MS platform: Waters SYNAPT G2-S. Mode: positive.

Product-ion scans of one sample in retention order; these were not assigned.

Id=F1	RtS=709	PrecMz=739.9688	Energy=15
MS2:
466.8032; 513
494.9132; 481
497.3209; 558
502.5065; 577
529.9817; 750
564.0978; 455
593.3682; 638
593.6473; 500
634.5781; 577
650.4810; 494
679.6866; 648
688.2835; 801
690.9808; 513
707.0432; 654
708.6942; 494
708.9524; 558
712.5766; 436
713.7916; 628
716.4541; 635
716.6073; 430
720.4412; 564
720.8845; 596
726.0634; 603
726.4674; 558
730.6285; 814
731.6064; 750
732.0131; 1000
735.4572; 846
//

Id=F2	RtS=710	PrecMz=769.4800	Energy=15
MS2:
331.7244; 435
381.7559; 397
418.4457; 489
492.9080; 707
632.7704; 506
639.3989; 495
653.9975; 848
665.6125; 391
671.7933; 473
675.6473; 402
680.3509; 522
691.6318; 1000
695.1940; 544
714.2022; 875
714.6231; 446
728.0298; 375
734.2040; 484
734.7627; 435
743.1238; 669
743.6099; 473
744.0706; 418
744.2621; 359
753.0302; 478
753.0622; 462
753.4839; 478
755.7994; 690
758.5026; 430
760.9533; 375
//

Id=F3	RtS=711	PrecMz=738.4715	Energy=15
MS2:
261.9014; 608
451.8091; 523
461.2973; 588
510.6184; 458
517.3354; 425
538.6707; 431
544.9330; 529
554.1321; 902
556.9507; 686
595.0486; 680
611.6257; 523
614.0663; 503
619.8752; 464
621.8893; 431
668.6157; 595
671.9089; 595
675.4315; 425
686.4069; 569
696.8475; 490
698.4117; 608
700.4409; 431
716.8882; 706
718.1384; 490
718.7755; 1000
719.1178; 536
719.6399; 582
731.8936; 434
738.4806; 786
//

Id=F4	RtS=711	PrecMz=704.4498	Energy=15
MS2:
302.1772; 295
360.2136; 290
373.2295; 280
411.9116; 487
424.2584; 342
438.7549; 316
513.6661; 726
514.9788; 306
523.5958; 290
542.7312; 668
545.3339; 611
571.3569; 446
575.8691; 591
580.3464; 611
603.3733; 306
608.2761; 301
630.2318; 627
632.0593; 342
660.3520; 357
661.7838; 301
668.0166; 1000
673.1028; 482
688.1481; 270
688.4439; 311
691.9359; 492
694.0891; 316
695.2792; 383
699.4268; 280
//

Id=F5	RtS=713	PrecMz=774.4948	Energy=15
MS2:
408.9103; 504
417.2393; 382
486.7887; 401
509.3094; 376
604.5870; 370
609.3579; 437
611.1161; 443
617.0590; 395
624.1802; 644
626.0678; 457
627.3934; 636
633.3820; 492
644.9950; 473
653.2192; 595
657.0173; 559
660.5421; 370
675.4393; 382
716.9542; 452
735.9206; 370
746.4776; 778
749.4778; 419
749.6613; 601
751.4766; 431
754.9608; 461
756.4708; 449
763.9727; 455
766.2084; 407
774.4995; 1000
//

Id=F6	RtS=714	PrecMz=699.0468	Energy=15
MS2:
89.0609; 325
147.1006; 375
178.1272; 294
216.1326; 356
422.2633; 1000
430.2726; 288
433.2763; 394
494.9088; 681
496.2945; 444
511.8194; 294
512.3713; 350
526.8211; 631
528.6589; 688
553.0442; 356
558.0059; 294
568.8535; 331
601.3883; 519
604.7426; 312
613.3877; 294
646.4012; 331
656.3929; 331
662.8777; 319
671.0783; 344
672.2311; 431
676.4855; 513
676.6163; 700
689.2638; 312
695.9731; 387
//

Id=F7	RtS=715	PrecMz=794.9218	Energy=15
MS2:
504.3158; 336
561.8536; 314
565.8514; 588
609.5694; 389
665.1838; 327
687.5096; 1000
696.7424; 429
705.2891; 314
710.0752; 442
714.0586; 323
722.9633; 319
732.7978; 336
738.8276; 376
747.0046; 628
751.9692; 801
759.6996; 389
760.9230; 646
761.3185; 358
765.4283; 367
767.8175; 398
772.2997; 336
777.0630; 367
778.8867; 323
780.7750; 761
785.5563; 606
785.9155; 381
791.0461; 342
791.0644; 384
//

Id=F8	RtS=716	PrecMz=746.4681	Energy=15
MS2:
458.2776; 250
508.1354; 348
516.5134; 497
527.5189; 250
547.6859; 213
601.9693; 280
608.3760; 331
627.0530; 277
632.8797; 203
636.4083; 230
651.7263; 291
678.8328; 220
683.4276; 311
686.4438; 206
689.4937; 338
711.6603; 223
719.5986; 236
722.9985; 520
725.7152; 226
728.4562; 324
728.8705; 236
729.4667; 358
732.8628; 328
735.7892; 240
735.8867; 605
738.8024; 280
744.8995; 209
746.4693; 1000
//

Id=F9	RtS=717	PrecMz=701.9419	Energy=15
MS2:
133.0874; 335
369.8784; 464
402.2390; 359
493.9787; 359
506.2987; 397
513.3196; 450
519.8265; 440
548.8646; 426
552.3502; 431
592.3779; 282
606.0388; 273
614.0276; 636
615.7697; 354
618.3299; 349
618.5546; 440
642.5737; 383
653.2530; 349
667.0533; 378
671.4235; 302
678.1424; 268
679.7666; 249
686.8500; 1000
690.2935; 498
691.4463; 411
694.2000; 292
694.6799; 397
695.3704; 292
701.9401; 368
//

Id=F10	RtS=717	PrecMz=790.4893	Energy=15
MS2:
253.1250; 195
332.1729; 173
458.2929; 219
476.3003; 185
480.8126; 182
483.0219; 139
498.3043; 151
498.9976; 139
519.3388; 176
583.0190; 235
628.3903; 173
628.8963; 170
634.2678; 148
668.2285; 142
680.1740; 278
700.6372; 383
719.6975; 226
737.4641; 161
739.1279; 164
742.4496; 219
754.9003; 232
766.9035; 256
771.0035; 216
771.8283; 145
775.3146; 145
785.9362; 383
788.6812; 188
790.4851; 1000
//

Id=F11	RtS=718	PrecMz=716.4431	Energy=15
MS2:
132.1306; 480
352.2146; 429
388.2352; 446
402.2472; 525
474.9703; 503
482.9546; 627
519.3042; 751
529.9360; 435
549.6826; 458
585.6285; 621
587.5606; 571
612.4474; 554
628.8998; 503
634.7579; 627
638.4026; 429
641.0892; 429
671.4303; 525
677.4122; 407
688.0377; 582
689.9387; 599
692.1581; 424
694.2674; 605
701.3356; 401
703.1315; 401
708.9471; 491
709.4503; 667
711.4503; 1000
716.4388; 614
//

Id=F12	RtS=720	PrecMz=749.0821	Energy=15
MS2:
89.0591; 459
377.8182; 778
394.1701; 555
416.9266; 382
503.5816; 646
507.8127; 437
548.3324; 403
550.8553; 431
614.8783; 521
620.8815; 389
634.7545; 486
640.2501; 743
640.7293; 389
645.1100; 632
653.6027; 729
654.7600; 403
665.8868; 375
679.1680; 493
699.4441; 632
708.9795; 583
727.9742; 577
730.7668; 389
732.3023; 861
732.9641; 611
736.8898; 451
740.7480; 653
744.3149; 1000
746.8656; 389
//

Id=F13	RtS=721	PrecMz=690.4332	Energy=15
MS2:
200.1409; 488
215.1442; 496
325.1741; 496
412.7603; 927
418.2490; 577
451.9525; 666
504.7103; 935
514.3039; 666
529.0830; 577
541.5829; 471
559.0428; 968
563.3401; 553
564.8403; 626
580.3538; 764
585.3694; 707
603.7758; 520
636.7263; 691
639.8787; 561
645.4044; 732
646.1587; 658
649.1050; 537
650.4022; 683
663.4135; 504
666.0869; 789
677.9987; 1000
680.2620; 529
680.4158; 829
681.0206; 610
//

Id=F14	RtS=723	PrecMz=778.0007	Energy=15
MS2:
272.8423; 564
509.8196; 1000
514.3159; 483
552.0071; 450
556.1740; 450
619.0246; 503
625.0566; 443
632.3833; 570
645.4028; 429
650.8150; 537
691.1081; 517
691.3224; 611
714.6448; 987
715.2129; 456
725.1270; 436
726.5695; 436
728.7982; 597
739.4692; 503
744.4579; 503
747.9630; 785
755.4645; 503
763.9916; 638
764.6760; 490
767.2868; 456
767.4385; 778
769.4711; 853
770.3932; 618
771.4976; 765
//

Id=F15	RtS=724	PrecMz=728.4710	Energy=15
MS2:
265.1631; 558
388.2248; 396
461.0322; 377
548.3329; 520
568.6904; 403
582.0822; 390
586.9631; 383
587.3326; 493
592.1575; 507
617.0571; 500
617.9489; 624
632.0797; 539
635.3908; 643
655.0123; 546
662.6611; 695
684.4008; 435
694.4307; 676
708.1979; 649
708.2126; 724
709.4396; 1000
710.6050; 435
716.4295; 533
717.6570; 552
718.5036; 558
719.7261; 383
721.3843; 435
721.8712; 493
726.9466; 695
//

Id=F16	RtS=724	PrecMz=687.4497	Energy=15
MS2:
413.2489; 447
429.8853; 803
448.4770; 788
505.2910; 447
511.9646; 462
547.8455; 492
553.9848; 470
557.2664; 1000
572.8568; 591
582.2780; 795
583.1643; 462
585.1483; 636
595.7715; 591
600.6487; 864
606.3775; 803
616.3805; 477
631.6612; 477
643.7884; 447
645.6484; 606
649.1225; 735
650.2473; 795
657.8087; 553
662.4104; 485
664.1642; 477
667.5110; 530
667.9145; 1000
684.4343; 547
684.4463; 521
//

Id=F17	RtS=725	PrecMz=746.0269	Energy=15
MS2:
456.2862; 419
468.7712; 328
488.3204; 398
513.0468; 312
520.3168; 387
549.3262; 457
577.8408; 457
603.8668; 452
609.5086; 285
619.6564; 752
620.8804; 376
621.6396; 430
627.2217; 317
628.6514; 312
642.1341; 640
669.4292; 301
672.4479; 570
673.9063; 382
675.8572; 694
682.5155; 317
683.9152; 285
685.4135; 1000
687.6295; 355
688.6673; 366
716.8174; 398
728.4435; 430
743.0838; 371
744.4557; 323
//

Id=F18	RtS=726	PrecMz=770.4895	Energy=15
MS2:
171.1618; 713
481.1248; 647
489.2985; 492
528.3251; 606
543.3384; 533
598.7033; 590
601.6983; 549
612.8022; 934
647.6549; 746
657.4222; 483
665.4061; 451
666.1592; 442
677.6201; 483
681.3978; 459
684.0934; 557
719.4786; 524
720.9456; 860
726.7119; 442
732.0885; 442
733.7877; 546
735.4532; 614
735.7239; 606
736.5981; 500
736.9577; 475
740.9645; 1000
750.4711; 918
768.9623; 705
770.4914; 557
//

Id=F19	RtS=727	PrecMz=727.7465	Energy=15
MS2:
336.8882; 366
340.2935; 344
354.7438; 410
373.2332; 426
426.2470; 322
491.4026; 399
538.8218; 366
541.1696; 563
569.6733; 415
595.8767; 612
604.9388; 382
612.3832; 432
625.8632; 371
629.1370; 388
636.8019; 393
644.1506; 388
656.9665; 606
664.8911; 328
680.4273; 661
694.0930; 410
700.8510; 1000
707.4891; 426
708.7808; 322
713.3377; 415
716.2883; 454
716.9432; 524
720.6150; 656
721.8258; 399
//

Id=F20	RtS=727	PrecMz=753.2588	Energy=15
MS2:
89.0584; 318
186.1250; 753
315.1765; 506
391.2469; 512
537.3281; 359
539.3239; 365
563.3453; 794
570.5772; 1000
573.7781; 559
606.0385; 612
638.1971; 353
638.8939; 341
655.6815; 441
665.4134; 329
672.6660; 429
694.9301; 629
700.7613; 323
703.4343; 359
717.6954; 323
722.0808; 629
725.6332; 518
729.5654; 618
730.0064; 429
735.2558; 400
738.0583; 659
741.2788; 365
741.4808; 659
741.6280; 818
//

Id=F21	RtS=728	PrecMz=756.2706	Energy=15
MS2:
170.0959; 220
184.0759; 600
257.1367; 213
282.8477; 251
464.0407; 318
467.2881; 234
470.0294; 414
483.2965; 352
486.3017; 222
490.0614; 1000
511.6504; 297
535.3093; 218
549.3220; 276
570.8501; 523
580.5566; 251
591.3624; 230
604.7968; 284
610.1754; 485
618.1907; 280
626.5997; 381
694.6795; 510
699.3359; 247
708.4468; 272
709.8246; 322
710.4419; 276
730.4243; 293
732.8622; 356
739.7160; 264
//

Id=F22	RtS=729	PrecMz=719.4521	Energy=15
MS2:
133.0856; 335
199.0963; 224
271.1552; 267
378.4667; 254
460.8761; 220
465.2911; 271
470.3012; 398
478.9667; 296
523.0770; 237
528.8263; 275
542.7425; 246
554.0059; 229
589.1717; 487
592.7634; 258
595.3909; 250
658.6110; 288
663.4147; 428
665.9117; 275
672.6620; 220
681.4055; 233
692.7145; 462
703.7701; 241
705.5361; 322
710.7515; 326
713.4385; 284
714.7446; 517
715.0866; 216
719.4429; 1000
//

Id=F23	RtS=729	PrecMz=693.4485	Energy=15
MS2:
217.1225; 357
416.7525; 393
427.3633; 350
440.2780; 350
474.9606; 521
489.5010; 814
489.6948; 707
504.8231; 529
512.7921; 386
525.3206; 693
545.7358; 464
567.5765; 464
581.3572; 464
603.9764; 679
606.7171; 507
615.3821; 379
621.3818; 764
623.3768; 393
626.9067; 414
645.4114; 379
653.9069; 586
679.7606; 614
681.8370; 486
682.6525; 464
687.4341; 438
691.4320; 614
691.6124; 1000
691.6645; 529
//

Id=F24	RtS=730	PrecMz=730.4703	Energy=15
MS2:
366.2172; 462
440.9460; 462
482.7999; 557
497.5670; 538
498.9865; 481
507.3057; 766
539.1572; 576
548.9298; 506
555.8509; 1000
568.2385; 500
574.3621; 759
581.3425; 614
594.8724; 582
640.9985; 544
650.4055; 538
667.6384; 589
672.2144; 633
673.7451; 538
680.7695; 519
702.8368; 956
703.3288; 551
704.0980; 576
706.4605; 487
710.1136; 937
710.8019; 816
712.0277; 753
724.2280; 601
725.6389; 873
//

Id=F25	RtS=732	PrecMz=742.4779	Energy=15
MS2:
203.2373; 376
340.0047; 418
356.7128; 570
389.4768; 400
494.3056; 418
543.8459; 655
594.6223; 897
603.9678; 842
606.0630; 455
607.1637; 527
624.7202; 606
632.8980; 485
641.6017; 733
648.0113; 479
661.4207; 612
672.7474; 1000
675.4377; 594
675.9274; 455
678.7537; 424
687.1818; 406
701.0902; 479
704.2304; 909
714.4324; 685
716.9564; 436
720.4169; 612
726.2133; 545
736.9457; 503
739.4714; 485
//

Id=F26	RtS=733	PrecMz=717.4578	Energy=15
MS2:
89.0592; 551
161.1213; 458
258.1823; 415
267.0462; 466
330.2012; 483
448.2668; 449
510.9780; 610
517.8385; 551
538.0016; 424
582.0286; 593
591.3831; 1000
625.3843; 441
628.1417; 424
636.0485; 508
645.0740; 432
650.2395; 475
650.3228; 559
658.4088; 593
659.6321; 500
663.2834; 704
671.9261; 458
679.4122; 737
685.4412; 441
691.4297; 491
700.7408; 458
704.1091; 458
705.3665; 729
713.7654; 644
//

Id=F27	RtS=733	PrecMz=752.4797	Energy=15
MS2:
173.0813; 500
294.1827; 478
321.7963; 1000
377.3891; 419
423.0591; 368
450.9453; 728
506.2150; 382
518.9975; 449
521.9200; 632
528.6687; 456
580.6941; 375
582.0933; 552
586.8632; 687
591.3693; 456
601.3802; 375
638.0383; 750
639.1455; 397
644.8917; 522
659.4199; 478
684.4070; 522
693.0990; 647
710.9374; 596
711.6864; 478
717.3444; 449
721.4158; 552
744.4713; 875
750.8405; 529
752.4882; 515
//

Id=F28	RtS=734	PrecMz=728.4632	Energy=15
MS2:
164.9377; 329
263.8288; 432
389.2305; 284
426.9152; 361
439.9326; 471
481.9400; 406
538.0677; 439
543.6743; 536
554.3323; 503
564.6819; 355
565.3471; 329
570.8451; 452
576.3674; 445
584.7223; 374
592.3488; 490
595.3898; 368
630.0690; 361
636.1973; 1000
660.3937; 426
671.5206; 645
672.1605; 374
687.4166; 361
691.4188; 323
699.4669; 303
700.5067; 445
710.1000; 671
718.5635; 709
726.7028; 652
//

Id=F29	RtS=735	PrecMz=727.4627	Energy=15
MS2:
150.0845; 341
382.2267; 375
470.2877; 308
519.3122; 361
533.8120; 692
556.9315; 692
591.1437; 587
600.7936; 399
606.3675; 409
606.7538; 365
643.6508; 505
667.7028; 447
673.6739; 337
676.0178; 385
678.2835; 442
681.4770; 423
683.5696; 659
705.9096; 390
707.6808; 486
708.1216; 375
710.4802; 500
715.7867; 418
717.5410; 313
720.0689; 1000
720.1132; 337
724.2448; 510
725.1053; 346
725.6235; 553
//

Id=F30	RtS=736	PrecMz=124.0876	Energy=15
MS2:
122.3172; 661
124.0871; 1000
//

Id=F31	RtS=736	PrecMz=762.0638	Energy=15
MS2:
184.0753; 510
265.1579; 471
391.9044; 461
469.2766; 461
502.5047; 784
515.5247; 745
518.4564; 667
519.9801; 500
520.3251; 559
562.5159; 500
569.4896; 696
581.7068; 471
622.3868; 521
671.7103; 520
682.0087; 774
690.9406; 490
693.4244; 990
703.4341; 490
704.4419; 745
711.4387; 921
717.7050; 873
719.8540; 1000
724.3394; 735
724.4904; 559
734.8295; 814
741.4662; 824
745.9687; 480
754.1266; 794
//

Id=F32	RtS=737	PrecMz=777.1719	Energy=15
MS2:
95.0855; 491
184.0740; 475
186.1238; 582
215.1277; 492
230.1557; 508
365.2084; 524
533.9986; 1000
534.8071; 459
565.3491; 623
581.1142; 598
582.3669; 811
591.3569; 615
615.6112; 516
654.9084; 754
655.9023; 533
665.4059; 853
701.4338; 729
705.9427; 705
711.1123; 697
713.3070; 861
718.7852; 615
721.4765; 705
734.9604; 680
738.4014; 853
743.3289; 500
753.4780; 475
758.8177; 959
765.3258; 500
//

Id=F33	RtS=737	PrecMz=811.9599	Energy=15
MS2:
229.1628; 386
417.8654; 580
421.7459; 403
440.9371; 445
441.2768; 479
441.7542; 361
461.2647; 638
472.0490; 512
474.9590; 445
490.9785; 1000
519.2256; 378
528.3273; 898
532.8462; 345
547.2771; 386
563.8546; 487
644.2267; 924
687.9163; 479
722.7870; 580
731.7579; 361
736.1004; 487
744.7803; 403
750.4573; 529
762.7390; 504
766.5038; 378
769.8919; 714
791.1877; 370
794.0917; 420
799.0164; 353
//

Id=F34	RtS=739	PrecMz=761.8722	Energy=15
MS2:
310.2151; 456
353.1986; 444
468.7791; 467
534.0797; 400
558.5354; 400
571.8541; 361
574.9631; 572
609.1889; 544
632.1229; 361
637.4090; 361
638.9821; 633
641.3994; 544
650.9103; 361
659.2222; 645
703.8316; 355
709.4278; 600
713.7198; 661
714.7644; 395
714.8006; 395
738.1242; 428
743.2816; 400
744.0646; 461
748.3077; 1000
750.5960; 694
753.3398; 489
755.2427; 395
756.0113; 694
757.0455; 711
//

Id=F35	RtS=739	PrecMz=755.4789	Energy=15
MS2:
184.0728; 469
381.6811; 262
422.0703; 210
452.2855; 221
483.9452; 233
500.0559; 401
501.5524; 337
511.8226; 225
517.2966; 221
539.5991; 349
549.0117; 214
556.3387; 278
580.6927; 248
588.7665; 262
618.3778; 375
624.5854; 510
672.4062; 225
673.6407; 233
675.9294; 236
700.9711; 592
725.2569; 379
730.5933; 229
740.9691; 536
743.2785; 266
748.0757; 645
748.6907; 671
755.4678; 1000
755.4842; 251
//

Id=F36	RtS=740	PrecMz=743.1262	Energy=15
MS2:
89.0592; 314
157.1787; 299
387.2372; 325
430.1456; 461
475.3009; 304
497.3033; 456
533.3274; 320
569.1545; 660
572.6994; 555
588.3430; 430
592.8723; 325
630.3958; 419
644.0031; 320
644.7426; 618
656.4189; 388
666.9011; 456
686.2609; 492
686.5433; 655
703.2859; 320
705.1973; 435
709.4435; 765
728.5431; 330
728.8694; 498
729.4772; 335
731.6949; 561
731.8732; 1000
733.6673; 660
743.1310; 891
//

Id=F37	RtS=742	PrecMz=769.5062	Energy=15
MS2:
89.0616; 438
202.1192; 306
347.8877; 569
349.2276; 361
359.2105; 403
431.2798; 319
502.3016; 410
502.9994; 368
503.9581; 778
512.0635; 326
549.0015; 389
565.3277; 444
586.4915; 340
594.5359; 1000
597.3835; 306
632.4304; 417
639.1389; 583
677.7599; 368
683.9133; 319
684.2241; 403
689.4481; 347
709.4167; 347
720.4409; 326
722.3291; 361
730.6699; 611
745.5297; 340
754.4579; 312
761.3080; 326
//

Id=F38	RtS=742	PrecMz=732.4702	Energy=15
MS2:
89.0610; 371
177.1091; 394
297.1619; 357
403.2385; 481
410.7552; 434
412.6983; 357
462.0824; 620
469.2823; 450
471.2921; 403
474.2942; 558
480.8896; 341
504.8306; 427
510.9120; 543
516.3204; 450
523.3057; 776
544.7726; 830
555.6343; 357
588.3607; 1000
634.1779; 395
660.8956; 427
665.7477; 543
671.2182; 519
671.4352; 403
690.4222; 427
697.9333; 380
707.4484; 349
709.4406; 489
715.6551; 613
//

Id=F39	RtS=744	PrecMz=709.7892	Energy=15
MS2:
173.0842; 543
365.8767; 893
435.0230; 650
449.6734; 700
471.9015; 443
498.3316; 529
526.0015; 1000
529.6041; 550
533.5873; 586
548.5097; 550
563.1047; 579
582.8652; 550
588.5920; 714
590.1978; 671
626.8585; 522
631.7219; 593
640.5560; 643
645.7285; 514
654.1448; 650
666.3965; 500
671.6699; 472
671.7598; 650
674.6025; 479
679.8695; 479
693.1420; 572
698.8506; 822
706.1076; 443
707.3046; 572
//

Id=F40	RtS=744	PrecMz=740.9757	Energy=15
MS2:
201.1334; 667
470.9447; 414
506.8173; 673
526.8177; 513
536.6506; 414
539.5706; 457
568.5463; 673
599.3587; 389
620.7779; 401
622.6362; 420
626.3744; 445
629.3887; 494
634.4879; 395
639.3987; 1000
645.6605; 445
675.0791; 500
678.8570; 383
682.6846; 475
691.7622; 475
696.6020; 420
697.9500; 451
700.9470; 531
703.8981; 506
719.5998; 469
719.8461; 747
731.4184; 494
736.5315; 599
739.2071; 636
//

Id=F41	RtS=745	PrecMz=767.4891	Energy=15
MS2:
89.0613; 430
372.2363; 430
388.2498; 483
444.4272; 704
470.9590; 355
514.7165; 604
533.5236; 576
533.6664; 360
538.6534; 576
557.8350; 413
570.5123; 424
581.4014; 448
613.3841; 390
619.7957; 518
624.3923; 506
631.1533; 430
633.5665; 378
651.2015; 459
668.4357; 413
692.7200; 651
713.3450; 395
739.2078; 407
748.9851; 366
752.8723; 556
754.9150; 1000
755.7889; 527
760.3636; 459
765.4853; 360
//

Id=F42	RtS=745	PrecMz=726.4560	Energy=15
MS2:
371.2389; 569
481.8933; 569
499.9689; 415
501.3257; 995
525.7159; 600
548.9899; 461
554.1342; 500
605.1647; 400
610.3613; 923
615.7286; 861
637.9121; 508
650.9975; 992
652.3940; 584
659.5570; 415
660.5191; 608
662.5930; 800
669.1298; 469
670.6126; 523
672.0948; 700
682.4440; 608
687.9431; 700
691.7195; 1000
694.1038; 708
698.7888; 492
701.2389; 723
701.6904; 577
707.0616; 438
715.1627; 615
//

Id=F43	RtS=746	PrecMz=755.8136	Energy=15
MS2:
230.1460; 340
365.7237; 381
425.9239; 456
439.2962; 381
449.2827; 544
451.0445; 476
460.9527; 374
515.9131; 374
548.3412; 673
590.8492; 347
592.1769; 803
596.5397; 374
629.3690; 592
648.9934; 1000
662.1746; 531
665.4073; 428
681.6399; 510
695.1888; 442
696.4092; 381
701.9396; 687
711.7769; 510
718.5391; 775
719.4534; 388
724.4596; 408
724.6036; 456
728.2869; 483
739.4711; 442
744.7659; 469
//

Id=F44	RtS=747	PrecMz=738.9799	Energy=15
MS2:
497.5413; 244
516.8162; 192
526.4982; 1000
536.4990; 231
548.7380; 236
553.3423; 154
562.0221; 179
565.8508; 179
567.9115; 187
576.4055; 172
583.7460; 164
586.5441; 185
588.9550; 156
596.7050; 159
604.1143; 146
637.8990; 215
658.8080; 177
684.4316; 310
689.6192; 223
695.4411; 187
710.7684; 167
724.3099; 426
725.4628; 231
726.6522; 177
733.0873; 177
734.7402; 218
735.0033; 228
737.3889; 274
//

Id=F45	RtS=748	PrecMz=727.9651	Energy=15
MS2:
201.0221; 258
416.2489; 225
477.1065; 308
528.9955; 238
534.4939; 521
538.3528; 229
551.4641; 242
560.8425; 821
567.0711; 458
577.3681; 325
587.4280; 233
606.3939; 246
620.3960; 288
673.1599; 425
675.1342; 454
678.7582; 279
687.0267; 513
690.7453; 454
696.2583; 246
699.2075; 1000
701.6149; 312
703.6227; 325
709.4347; 254
715.1099; 342
716.2927; 417
716.8934; 600
721.6772; 242
724.6564; 304
//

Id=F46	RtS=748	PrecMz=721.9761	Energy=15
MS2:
358.7171; 631
439.7551; 542
445.9396; 511
498.3936; 602
522.8334; 646
523.0705; 654
533.9880; 602
546.7097; 534
552.8489; 594
610.8951; 1000
614.3706; 564
617.6976; 774
618.4783; 699
633.5908; 699
638.0346; 602
644.4026; 609
647.1071; 556
662.8030; 481
666.8443; 594
674.2004; 872
679.6812; 752
682.1458; 466
685.2363; 677
685.8712; 586
687.5938; 496
704.9073; 489
711.6136; 564
716.6218; 511
//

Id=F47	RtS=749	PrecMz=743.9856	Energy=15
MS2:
191.1255; 432
403.2343; 464
412.9221; 840
448.8706; 1000
541.8199; 432
554.3441; 472
571.5520; 520
587.5324; 552
596.2080; 600
604.4389; 496
609.3892; 832
621.8836; 656
622.3986; 560
623.0186; 632
646.6628; 816
653.4143; 658
673.2180; 456
680.4047; 456
709.7520; 472
718.4346; 504
725.9230; 472
732.4375; 656
732.4672; 680
733.4489; 448
734.7809; 584
740.6250; 464
740.7360; 592
742.4646; 632
//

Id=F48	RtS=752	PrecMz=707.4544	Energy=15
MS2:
186.0880; 271
213.0770; 216
231.0658; 203
343.3365; 200
367.8244; 187
451.5218; 261
459.3446; 197
511.8048; 281
524.6561; 232
575.0978; 197
575.3593; 203
580.4814; 419
588.7792; 194
598.3687; 261
604.5703; 232
615.4634; 406
644.8959; 223
669.4121; 235
672.5914; 310
674.6304; 368
683.0762; 1000
686.4793; 329
688.8171; 264
693.6666; 555
693.7751; 248
694.0561; 300
695.1878; 306
701.0899; 197
//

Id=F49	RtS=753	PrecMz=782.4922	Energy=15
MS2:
133.0872; 394
166.1163; 417
356.7170; 394
490.9443; 735
511.4688; 447
531.3256; 470
541.8226; 455
548.6650; 735
558.3400; 379
593.3570; 379
601.5768; 455
628.9356; 409
664.4089; 409
665.4041; 614
672.2242; 386
685.0878; 440
695.9039; 582
712.4645; 493
729.7924; 470
738.2212; 386
750.4866; 432
750.9810; 432
754.4810; 978
764.7234; 614
765.3103; 645
767.5205; 402
771.4816; 796
782.4879; 1000
//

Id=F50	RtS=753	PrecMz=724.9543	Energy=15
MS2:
133.0860; 395
313.6770; 537
443.8650; 629
457.7765; 512
489.3088; 759
534.3382; 438
538.7563; 642
547.3426; 722
560.0875; 395
566.3586; 537
567.3360; 438
572.0371; 506
594.0516; 420
616.8875; 444
628.1395; 389
629.7979; 469
629.9812; 364
650.7313; 438
653.6002; 593
678.2477; 722
695.4426; 518
701.4294; 414
705.0970; 525
709.2761; 611
710.7706; 395
711.6552; 457
713.8670; 450
715.7175; 1000
//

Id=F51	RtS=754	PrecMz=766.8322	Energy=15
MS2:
232.7306; 561
319.6744; 354
405.9231; 384
417.2496; 555
439.9264; 774
471.2697; 384
490.3005; 408
516.3491; 585
563.3259; 567
569.3901; 457
571.0967; 469
583.6926; 433
607.8812; 384
614.8831; 378
640.4052; 439
665.8856; 1000
675.8376; 640
703.1860; 372
705.7755; 384
720.4539; 476
722.6509; 408
722.8392; 506
731.2370; 348
740.5389; 555
743.7122; 390
751.6491; 354
760.2234; 482
762.1658; 421
//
